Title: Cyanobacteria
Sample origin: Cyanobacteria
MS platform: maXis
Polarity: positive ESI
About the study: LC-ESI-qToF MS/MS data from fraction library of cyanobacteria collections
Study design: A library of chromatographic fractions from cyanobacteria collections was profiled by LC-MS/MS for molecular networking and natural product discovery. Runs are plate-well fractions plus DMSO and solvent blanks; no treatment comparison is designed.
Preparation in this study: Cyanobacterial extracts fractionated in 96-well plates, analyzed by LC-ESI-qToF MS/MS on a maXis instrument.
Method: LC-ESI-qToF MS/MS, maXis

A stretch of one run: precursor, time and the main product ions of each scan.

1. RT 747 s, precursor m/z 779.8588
97.102 13
122.098 30
142.937 13
163.059 12
168.948 12
226.951 38
227.955 13
242.920 12
265.248 14
311.297 11
313.276 19
318.365 12
337.098 11
339.287 15
367.286 13
388.137 13
391.284 11
412.851 11
427.313 11
455.359 11
497.304 100
498.316 23
498.917 11
523.323 34
523.411 11
524.332 14
525.327 17
708.443 12

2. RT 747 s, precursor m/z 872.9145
158.967 19
201.953 14
226.902 19
226.952 100
232.894 16
321.179 16
362.923 35
430.918 27
498.903 42
533.250 24
534.264 23
566.891 26
592.209 15
592.269 53
593.275 46
594.281 21
634.869 23
654.865 16
702.851 24
709.180 15
770.892 16
771.505 37
805.600 34
809.535 15
839.826 15
853.647 15
869.664 22
870.662 24

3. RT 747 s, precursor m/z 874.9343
93.998 11
158.962 17
200.956 10
216.934 10
226.949 100
227.953 15
356.773 9
362.920 18
430.915 27
439.146 10
533.255 32
534.266 12
535.245 23
592.262 25
593.277 39
594.280 14
594.361 10
595.286 22
659.405 10
692.874 11
771.507 26
805.580 13
843.618 11
871.570 58
871.661 11
872.583 42
872.746 11
873.120 25

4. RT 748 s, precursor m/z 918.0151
93.990 25
106.950 30
158.960 25
226.951 80
227.959 26
242.929 26
258.175 26
294.946 34
420.887 28
440.155 59
441.324 27
441.412 29
497.313 42
523.321 25
551.264 40
575.128 27
603.252 32
625.266 31
640.279 25
680.313 25
689.525 31
770.867 30
778.268 26
779.562 100
780.580 54
781.577 51
851.792 25
914.614 29

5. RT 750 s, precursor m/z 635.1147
158.962 25
159.965 4
226.950 100
228.953 5
250.203 4
291.172 4
294.940 5
301.202 4
353.110 4
360.303 3
362.926 89
363.929 6
364.936 4
430.913 77
431.917 12
432.918 5
475.326 3
498.902 16
499.905 5
531.756 3
566.888 7
598.910 4
609.425 4
631.429 4
631.489 12
632.495 12
633.416 9
633.506 18

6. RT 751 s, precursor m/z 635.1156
159.022 39
160.024 4
161.029 3
181.882 3
227.036 100
228.036 9
295.047 8
296.080 4
339.051 3
362.005 3
362.956 3
363.064 94
364.062 5
365.063 5
366.323 4
421.027 4
422.043 3
431.078 90
432.077 11
432.152 3
433.078 6
499.088 23
510.746 7
567.097 12
588.925 4
631.728 12
632.732 11
635.114 12
